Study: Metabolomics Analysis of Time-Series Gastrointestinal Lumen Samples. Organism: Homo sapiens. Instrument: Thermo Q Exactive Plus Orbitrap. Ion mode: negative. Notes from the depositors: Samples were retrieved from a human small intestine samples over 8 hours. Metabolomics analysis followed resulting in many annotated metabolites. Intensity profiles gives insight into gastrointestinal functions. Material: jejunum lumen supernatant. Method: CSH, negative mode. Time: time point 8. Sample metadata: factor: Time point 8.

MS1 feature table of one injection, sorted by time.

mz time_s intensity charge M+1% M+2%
137.026 460 1.8e5 - - -
426.932 460 1.8e5 - - -
226.053 460 1.5e5 - - -
368.246 461 3.6e5 - - -
692.618 461 1.9e5 - - -
297.152 461 1.5e5 - - -
139.005 462 6.7e5 - - -
481.329 462 4.8e5 - - -
706.634 462 3.5e5 - - -
439.282 462 2.1e5 - - -
118.028 462 2.1e5 - - -
381.008 462 2.0e5 - - -
215.081 462 1.2e5 - - -
680.618 462 4.5e5 - - -
684.592 462 2.2e5 1 31 -
666.603 462 2.0e5 - - -
330.999 462 1.9e5 - - -
370.243 462 1.6e5 - - -
705.551 462 1.6e5 - - -
683.595 463 2.9e5 - - -
213.088 463 1.7e5 - - -
116.927 463 1.3e5 - - -
656.574 464 8.3e5 1 49 34
137.026 464 1.6e5 - - -
213.089 464 1.7e5 - - -
212.051 465 2.2e5 - - -
212.133 466 1.3e6 - - -
211.223 466 1.8e5 - - -
212.020 467 1.1e6 1 10 -
137.026 467 1.7e5 - - -
549.560 468 1.7e5 - - -
682.590 468 1.8e5 - - -
288.908 468 1.3e5 - - -
358.945 469 1.3e5 - - -
212.099 469 2.4e5 - - -
140.985 469 1.6e5 - - -
212.133 469 1.1e6 - - -
212.048 470 1.7e5 - - -
212.103 470 1.5e5 - - -
286.911 471 2.2e5 - - -
212.127 471 9.7e5 - - -
214.080 471 9.6e5 - - -
234.920 471 2.0e5 - - -
212.926 472 2.6e5 - - -
212.020 473 1.0e6 - - -
211.226 473 3.0e5 - - -
213.133 473 1.6e5 - - -
156.980 475 1.3e5 - - -
445.220 475 1.9e5 - - -
233.923 475 1.4e5 - - -
482.331 476 1.3e5 - - -
232.924 477 7.8e5 - - -
137.026 477 1.5e5 - - -
695.582 477 1.9e5 1 52 -
211.226 478 2.3e5 - - -
213.136 478 1.7e5 - - -
418.912 478 1.2e5 - - -
212.014 479 9.0e5 - - -
325.183 479 2.0e5 - - -
135.034 480 2.8e5 - - -
135.034 480 2.7e5 - - -
212.020 481 1.2e6 - - -
897.681 481 1.7e5 - - -
212.099 481 2.0e5 - - -
873.637 481 1.8e5 1 35 63
486.898 481 1.3e5 - - -
344.134 482 1.6e5 - - -
292.890 482 1.9e5 - - -
212.134 483 8.3e5 - - -
670.590 483 5.1e5 1 46 36
694.634 483 2.2e5 1 49 -
135.034 484 2.3e5 - - -
396.929 484 1.7e5 - - -
137.026 484 1.5e5 - - -
212.101 485 1.8e5 - - -
211.226 485 2.4e5 - - -
212.926 486 2.9e5 - - -
211.224 486 2.2e5 - - -
213.022 486 1.4e5 - - -
297.997 486 1.3e5 - - -
647.597 486 1.5e5 - - -
148.112 486 1.5e5 - - -
890.684 488 1.5e5 - - -
288.908 488 1.2e5 - - -
137.026 488 1.9e5 - - -
914.728 488 1.2e5 1 52 -
116.971 489 2.3e5 - - -
210.930 489 2.0e5 - - -
155.945 489 1.5e5 - - -
128.003 490 1.3e5 - - -
212.013 490 6.8e5 - - -
213.089 490 1.7e5 - - -
291.043 490 1.6e5 - - -
135.034 490 2.4e5 - - -
391.273 491 1.6e5 - - -
212.048 492 2.3e5 - - -
212.052 493 2.1e5 - - -
479.482 493 1.7e5 - - -
212.133 493 1.2e6 - - -
683.581 494 5.7e5 1 31 -
659.537 494 1.7e5 - - -
156.942 494 1.4e5 - - -
363.256 494 1.2e5 - - -
325.183 494 1.9e5 - - -
213.089 494 1.8e5 - - -
344.978 494 1.8e5 - - -
735.612 494 1.4e5 - - -
146.023 494 1.3e5 - - -
232.978 495 1.7e5 - - -
379.267 495 1.3e5 - - -
330.999 496 1.9e5 - - -
483.326 496 1.7e5 - - -
284.267 496 1.6e5 - - -
482.332 496 1.5e5 - - -
269.087 496 1.3e5 - - -
311.295 496 1.3e5 - - -
491.358 496 9.3e5 1 31 -
449.311 496 4.8e5 1 27 -
344.134 496 3.0e5 - - -
712.572 496 2.6e5 1 40 -
819.638 496 2.1e5 - - -
439.282 496 1.8e5 - - -
507.373 496 1.8e5 - - -
279.232 496 1.6e5 - - -
777.590 496 1.4e5 - - -
220.019 496 1.3e5 - - -
139.005 496 5.7e5 - - -
212.052 496 2.3e5 - - -
212.099 496 1.9e5 - - -
213.133 496 1.6e5 - - -
188.970 496 1.5e5 - - -
156.980 496 1.5e5 - - -
211.226 497 2.8e5 - - -
212.926 497 2.6e5 - - -
334.106 497 1.2e5 - - -
298.129 497 2.5e5 - - -
137.026 497 1.8e5 - - -
262.926 497 1.3e5 - - -
508.348 497 1.3e5 - - -
215.082 498 1.2e5 - - -
212.133 498 1.2e6 - - -
135.034 498 2.6e5 - - -
141.009 500 1.3e5 - - -
684.605 501 7.8e5 1 51 37
708.650 501 4.8e5 1 48 -
711.624 501 1.6e5 - - -
418.912 502 1.3e5 - - -
212.101 502 1.8e5 - - -
141.047 502 1.6e5 - - -
305.059 502 1.6e5 - - -
176.948 503 1.7e5 - - -
212.055 504 4.6e5 - - -
212.096 504 2.8e5 - - -
415.305 504 2.0e5 - - -
212.048 505 1.9e5 - - -
137.026 505 2.1e5 - - -
735.613 505 2.2e5 - - -
849.636 505 1.7e5 - - -
873.682 506 2.8e5 - - -
115.919 506 1.7e5 - - -
213.019 506 1.5e5 - - -
139.005 507 3.7e5 - - -
212.927 507 3.0e5 - - -
577.413 508 1.3e5 - - -
286.911 508 2.2e5 - - -
212.132 509 1.3e6 1 12 4
212.020 509 9.9e5 - - -
899.697 510 8.0e5 1 60 18
875.651 510 7.1e5 1 77 47
885.680 510 2.6e5 1 57 -
214.080 511 9.1e5 1 8 -
212.013 512 8.1e5 - - -
213.089 512 1.6e5 - - -
212.096 513 3.0e5 - - -
212.048 513 2.2e5 - - -
121.028 513 1.2e5 - - -
212.133 513 1.2e6 - - -
310.901 513 1.5e5 - - -
135.034 514 2.2e5 - - -
212.127 515 1.1e6 - - -
723.613 515 1.8e5 1 48 -
212.020 516 1.1e6 1 15 -
212.014 516 7.8e5 1 7 -
450.313 516 1.2e5 - - -
141.047 517 1.7e5 - - -
126.091 517 1.3e5 - - -
418.912 518 1.2e5 - - -
140.984 518 1.8e5 - - -
135.034 520 2.4e5 - - -
140.985 521 2.2e5 - - -
137.026 522 1.8e5 - - -
213.135 522 1.5e5 - - -
382.914 522 1.2e5 - - -
619.460 522 2.6e5 1 50 -
394.262 522 1.4e5 - - -
577.413 522 1.3e5 - - -
344.929 522 2.0e5 - - -
434.337 522 1.3e5 - - -
212.014 523 7.4e5 - - -
212.926 523 2.7e5 - - -
508.935 523 1.3e5 - - -
143.020 524 2.9e5 - - -
212.045 524 1.7e5 - - -
135.034 527 2.2e5 - - -
212.047 527 1.9e5 - - -
213.133 527 1.6e5 - - -
137.026 527 1.9e5 - - -
212.015 528 1.1e6 - - -
211.226 528 2.8e5 - - -
212.096 529 3.0e5 - - -
213.089 529 1.7e5 - - -
310.901 529 1.4e5 - - -
809.644 529 1.2e5 1 46 -
240.945 529 2.0e5 - - -
316.983 529 1.6e5 - - -
137.026 529 1.9e5 - - -
214.079 531 9.6e5 - - -
211.226 531 2.9e5 - - -
196.024 531 1.4e5 - - -
139.005 531 4.7e5 - - -
213.020 532 1.7e5 - - -
212.099 532 1.6e5 - - -
217.038 532 1.4e5 - - -
188.970 532 1.3e5 - - -
713.585 532 6.2e5 1 62 52
723.613 532 3.7e5 1 57 -
820.641 532 1.4e5 - - -
482.332 532 1.2e5 - - -
160.972 532 1.2e5 - - -
753.546 532 1.2e5 - - -
440.948 532 1.2e5 - - -
212.093 533 3.8e5 - - -
135.034 533 2.5e5 - - -
212.927 534 3.4e5 - - -
211.226 534 3.2e5 - - -
194.987 534 1.8e5 - - -
439.282 534 1.4e5 - - -
137.026 534 1.8e5 - - -
210.930 534 1.7e5 - - -
256.082 534 1.3e5 - - -
214.080 534 9.6e5 - - -
426.981 535 1.4e5 - - -
336.909 536 1.4e5 - - -
359.153 537 1.3e5 - - -
155.945 537 1.4e5 - - -
137.026 538 2.0e5 - - -
212.127 538 1.2e6 - - -
445.220 539 2.1e5 - - -
212.014 539 9.1e5 - - -
141.046 539 2.1e5 - - -
394.287 540 1.7e5 - - -
141.010 541 1.7e5 - - -
288.908 541 1.2e5 - - -
212.052 541 2.6e5 - - -
140.985 541 2.2e5 - - -
404.896 541 1.6e5 - - -
212.127 542 7.5e5 - - -
212.099 542 2.6e5 - - -
507.374 542 1.8e5 - - -
135.034 543 2.7e5 - - -
213.136 543 1.7e5 - - -
139.005 544 3.7e5 - - -
213.089 544 1.6e5 - - -
440.948 544 1.2e5 - - -
212.099 545 2.2e5 - - -
212.128 545 1.2e6 - - -
148.112 546 1.5e5 - - -
434.980 546 1.2e5 - - -
141.045 546 2.1e5 - - -
262.926 547 1.2e5 - - -
212.020 547 1.3e6 - - -
370.868 547 1.3e5 - - -
413.002 548 1.6e5 - - -
137.026 549 1.9e5 - - -
445.353 549 1.2e5 - - -
751.644 549 3.0e5 1 53 -
507.373 549 1.8e5 - - -
121.028 549 1.5e5 - - -
135.034 550 3.0e5 - - -
284.267 550 1.8e5 - - -
727.600 550 1.3e5 - - -
220.019 550 1.6e5 - - -
155.945 551 2.0e5 - - -
212.096 551 3.0e5 - - -
212.013 552 3.5e5 - - -
212.048 552 2.0e5 - - -
777.590 552 1.8e5 - - -
213.134 552 1.7e5 - - -
212.052 554 2.6e5 - - -
391.275 554 1.5e5 - - -
139.005 554 4.4e5 - - -
213.020 556 1.6e5 - - -
136.990 556 1.4e5 - - -
212.110 556 1.3e5 - - -
212.926 556 2.6e5 - - -
211.226 556 2.4e5 - - -
396.930 557 2.0e5 - - -
226.090 557 1.6e5 - - -
137.026 558 2.0e5 - - -
398.986 558 1.7e5 - - -
212.020 559 1.1e6 - - -
141.022 559 1.7e5 - - -
306.026 559 1.7e5 - - -
212.926 560 3.2e5 - - -
211.227 560 3.1e5 - - -
212.133 561 1.1e6 - - -
279.232 561 1.7e5 - - -
220.995 561 1.7e5 - - -
322.948 561 1.4e5 - - -
213.022 561 1.3e5 - - -
212.044 561 1.5e5 - - -
135.034 562 2.6e5 - - -
188.970 562 1.5e5 - - -
239.095 562 1.4e5 - - -
483.327 562 1.5e5 - - -
248.996 562 1.5e5 - - -
336.963 563 2.7e5 - - -
137.026 563 2.2e5 - - -
413.002 563 1.5e5 - - -
373.046 563 1.4e5 - - -
633.654 563 1.3e5 - - -
212.127 563 8.6e5 - - -
316.983 563 2.5e5 - - -
118.028 563 2.4e5 - - -
240.945 563 1.8e5 - - -
140.985 564 2.3e5 - - -
212.048 564 2.2e5 - - -
286.911 564 2.1e5 - - -
256.956 564 1.4e5 - - -
156.980 564 1.7e5 - - -
199.169 565 1.8e5 - - -
765.660 566 8.1e5 1 49 14
741.615 566 3.1e5 1 47 -
751.645 566 2.9e5 1 24 -
747.608 566 2.1e5 - - -
141.022 566 1.9e5 - - -
819.638 566 3.4e5 - - -
141.047 566 2.1e5 - - -
748.613 566 2.0e5 - - -
286.111 566 1.6e5 - - -
277.028 566 1.3e5 - - -
577.413 566 1.4e5 - - -
820.641 567 3.1e5 - - -
795.592 567 1.7e5 - - -
482.332 567 1.6e5 - - -
507.373 568 2.0e5 1 27 -
224.022 568 1.4e5 - - -
465.324 568 1.3e5 - - -
383.173 568 1.2e5 - - -
276.942 569 2.3e5 - - -
379.268 569 2.1e5 - - -
450.314 569 2.0e5 - - -
445.220 569 1.9e5 - - -
805.622 569 1.7e5 - - -
777.591 569 1.5e5 - - -
126.091 569 1.4e5 - - -
821.638 569 1.4e5 - - -
470.267 569 1.2e5 - - -
619.460 569 1.9e5 - - -
483.326 569 1.9e5 - - -
213.089 569 1.8e5 - - -
115.919 569 1.6e5 - - -
232.978 570 1.7e5 - - -
137.026 571 2.5e5 - - -
116.971 572 3.3e5 - - -
262.975 572 1.7e5 - - -
211.226 572 2.5e5 - - -
213.022 572 1.5e5 - - -
212.099 573 1.7e5 - - -
143.020 573 2.8e5 - - -
396.930 573 2.5e5 - - -
118.968 573 1.5e5 - - -
181.008 573 1.4e5 - - -
405.303 573 1.3e5 - - -
398.986 574 1.9e5 - - -
135.034 576 2.4e5 - - -
139.005 577 3.9e5 - - -
210.059 577 2.5e5 - - -
212.020 577 1.3e6 - - -
214.080 578 8.9e5 1 7 7
212.926 580 2.3e5 - - -
141.047 580 1.9e5 - - -
779.676 580 1.8e5 - - -
463.011 580 1.7e5 - - -
212.020 581 1.3e6 - - -
212.048 582 2.5e5 - - -
212.096 582 2.5e5 - - -
337.235 584 1.2e5 - - -
213.089 584 1.5e5 - - -
135.034 585 2.2e5 - - -
418.912 585 1.3e5 - - -
292.891 585 2.0e5 - - -
409.244 585 1.6e5 - - -
486.899 585 1.6e5 - - -
404.951 585 1.5e5 - - -
212.134 586 7.2e5 - - -
218.005 587 4.3e5 - - -
212.096 587 2.1e5 - - -
256.082 587 1.3e5 - - -
139.005 587 5.3e5 - - -
